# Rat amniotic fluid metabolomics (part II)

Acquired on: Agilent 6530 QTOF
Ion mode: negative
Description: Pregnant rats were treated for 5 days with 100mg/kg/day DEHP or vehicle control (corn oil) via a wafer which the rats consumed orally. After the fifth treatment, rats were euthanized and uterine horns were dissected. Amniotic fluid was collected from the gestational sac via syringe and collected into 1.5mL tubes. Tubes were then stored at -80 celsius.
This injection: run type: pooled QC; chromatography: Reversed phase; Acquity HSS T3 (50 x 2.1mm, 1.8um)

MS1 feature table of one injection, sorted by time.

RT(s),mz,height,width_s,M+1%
1362,673.445,4.2e3,2,-
1362,118.927,4.0e3,4,-
1362,870.583,3.7e3,4,66
1362,682.391,3.7e3,4,-
1362,685.401,3.3e3,3,-
1362,353.199,2.8e3,5,-
1362,427.341,2.7e3,3,-
1362,542.291,2.6e3,6,-
1362,490.161,2.5e3,3,41
1362,179.056,2.5e3,4,-
1362,438.200,2.5e3,4,-
1362,455.324,2.2e3,5,-
1362,452.340,2.1e3,5,-
1362,718.439,2.0e3,4,-
1362,449.328,2.0e3,6,-
1362,425.350,1.9e3,5,-
1362,463.008,1.7e3,5,-
1362,354.300,1.7e3,2,-
1362,923.630,1.7e3,3,-
1362,453.358,1.1e4,6,31
1362,507.368,1.1e4,4,37
1362,493.388,1.0e4,4,40
1362,417.301,9.2e3,3,32
1362,452.186,9.1e3,4,40
1362,436.124,9.0e3,3,-
1362,117.929,8.2e3,3,-
1362,191.860,7.6e3,3,-
1362,193.857,7.3e3,3,-
1362,533.384,6.8e3,4,41
1362,438.123,6.4e3,3,-
1362,521.406,5.2e3,3,-
1362,609.474,4.6e3,5,42
1362,377.164,4.4e3,4,-
1362,551.401,3.8e3,4,-
1362,553.407,3.8e3,4,-
1362,408.162,3.7e3,6,-
1362,475.342,3.7e3,4,39
1362,215.032,3.6e3,3,-
1362,114.934,3.2e3,3,-
1362,700.398,3.2e3,4,71
1362,275.169,2.8e3,4,-
1362,195.853,2.7e3,2,-
1362,110.976,2.6e3,3,-
1362,640.406,2.6e3,2,-
1362,455.328,2.5e3,4,-
1362,907.672,2.3e3,3,-
1362,505.357,2.3e3,5,-
1362,462.328,2.2e3,5,-
1362,447.335,2.1e3,5,-
1362,683.403,2.0e3,4,-
1362,522.402,1.9e3,3,-
1362,641.406,1.9e3,3,-
1362,681.396,1.8e3,2,-
1362,623.454,1.6e3,3,-
1362,579.414,1.6e3,6,-
1362,665.403,1.5e3,4,-
1362,406.302,1.5e3,5,-
1362,436.318,1.5e3,3,-
1363,877.661,1.0e4,3,61
1363,440.078,1.0e4,3,-
1363,658.392,9.8e3,3,57
1363,895.632,9.8e3,3,75
1363,686.421,9.7e3,4,-
1363,442.072,9.6e3,3,-
1363,661.401,5.4e3,4,50
1363,396.143,4.5e3,3,-
1363,444.069,3.7e3,3,-
1363,883.673,3.6e3,3,65
1363,434.333,3.4e3,6,-
1363,425.157,3.1e3,4,-
1363,484.370,2.9e3,6,-
1363,155.865,2.8e3,3,-
1363,447.146,1.7e3,4,-
1363,746.436,1.7e3,5,-
1363,293.178,1.7e3,4,-
1363,197.808,1.7e3,2,-
1363,497.382,1.7e3,6,-
1363,552.395,1.7e3,3,-
1363,135.896,1.6e3,5,-
1363,752.398,1.6e3,3,-
1363,951.663,1.5e3,4,-
1363,594.379,7.8e3,4,-
1363,415.208,6.4e3,4,26
1363,694.429,4.0e3,4,63
1363,433.173,4.0e3,3,-
1363,414.129,3.9e3,4,-
1363,153.868,3.8e3,4,-
1363,651.380,3.5e3,3,-
1363,494.109,3.0e3,3,-
1363,492.115,2.7e3,2,-
1363,750.394,2.5e3,4,-
1363,738.375,2.5e3,2,-
1363,488.159,2.5e3,3,-
1363,502.173,2.5e3,4,-
1363,378.161,2.4e3,4,-
1363,708.444,2.3e3,4,-
1363,732.423,2.2e3,2,55
1363,541.385,1.9e3,5,57
1363,419.144,1.6e3,2,-
1363,416.128,1.6e3,2,-
1363,434.169,1.6e3,4,-
1363,163.898,1.6e3,10,-
1363,506.140,1.5e3,4,-
1363,499.317,1.5e3,2,-
1364,409.189,9.3e3,5,22
1364,394.183,2.0e3,5,-
1364,654.332,1.6e3,4,-
1364,477.179,3.4e3,5,-
1364,407.110,2.4e3,4,-
1365,367.158,2.6e3,2,-
1365,335.222,2.5e3,3,-
1365,399.328,6.4e3,2,-
1365,599.506,2.0e3,3,-
1365,419.134,1.9e3,2,-
1365,557.384,1.7e3,3,-
1366,174.955,4.7e3,6,-
1366,555.413,1.7e3,4,-
1366,445.208,1.6e3,4,-
1367,552.370,6.8e3,3,-
1367,397.235,5.6e3,3,-
1367,429.174,4.2e3,2,-
1367,661.522,3.5e3,3,-
1367,398.234,3.2e3,3,-
1367,459.207,2.7e3,2,-
1367,675.537,2.1e3,2,57
1367,634.350,1.7e3,3,-
1367,641.362,1.7e3,5,-
1367,635.349,1.6e3,3,-
1368,637.344,9.7e3,5,-
1368,582.379,2.9e3,3,-
1368,564.248,2.2e3,4,-
1368,450.166,4.9e3,6,39
1368,529.281,3.4e3,5,-
1368,545.260,3.3e3,4,45
1368,621.362,2.8e3,6,-
1368,659.327,1.8e3,3,-
1369,385.189,8.4e3,5,-
1369,528.259,4.3e3,5,-
1369,620.347,3.7e3,4,-
1369,405.309,2.5e3,3,-
1369,739.517,2.2e3,4,64
1369,626.309,1.9e3,4,-
1369,188.903,1.5e3,10,-
1369,400.156,8.2e3,5,40
1369,637.522,7.3e3,3,-
1369,497.387,6.6e3,3,-
1369,437.331,6.5e3,3,35
1369,397.332,6.1e3,3,28
1369,683.463,5.7e3,2,-
1369,475.353,5.6e3,3,-
1369,823.630,4.9e3,4,52
1369,405.172,3.9e3,4,42
1369,371.238,3.8e3,5,-
1369,684.458,3.8e3,2,-
1369,418.156,3.6e3,4,-
1369,670.430,3.4e3,3,-
1369,685.460,3.2e3,2,-
1369,390.128,3.2e3,4,-
1369,353.269,3.0e3,2,-
1369,622.359,2.9e3,5,-
1369,179.056,2.8e3,3,-
1369,688.435,2.7e3,2,-
1369,420.070,2.7e3,3,-
1369,488.159,2.5e3,5,-
1369,409.169,2.3e3,4,-
1369,490.158,2.2e3,2,-
1369,451.346,2.0e3,4,-
1369,463.009,1.9e3,4,-
1369,478.356,1.8e3,4,-
1369,579.432,1.7e3,5,-
1369,420.155,1.7e3,4,-
1369,358.168,1.6e3,3,-
1369,566.267,1.6e3,4,-
1369,757.498,1.6e3,4,-
1370,428.187,1.1e4,3,42
1370,515.369,1.0e4,8,38
1370,610.392,9.5e3,3,-
1370,609.472,9.1e3,4,-
1370,412.124,8.9e3,3,35
1370,805.661,8.7e3,3,54
1370,117.928,8.6e3,3,-
1370,611.459,8.2e3,3,-
1370,373.236,7.9e3,3,-
1370,583.466,7.8e3,3,42
1370,416.079,7.7e3,3,-
1370,590.468,7.5e3,2,-
1370,409.331,7.4e3,3,23
1370,479.372,7.4e3,3,33
1370,563.430,7.1e3,3,42
1370,651.535,6.8e3,3,48
1370,862.556,6.8e3,4,39
1370,607.460,6.7e3,3,45
1370,418.072,6.7e3,3,-
1370,191.860,6.6e3,4,-
1370,193.857,6.5e3,3,-
1370,610.464,5.6e3,3,-
1370,215.033,5.6e3,3,-
1370,873.647,5.4e3,4,58
1370,118.927,5.4e3,4,-
1370,384.162,5.0e3,5,-
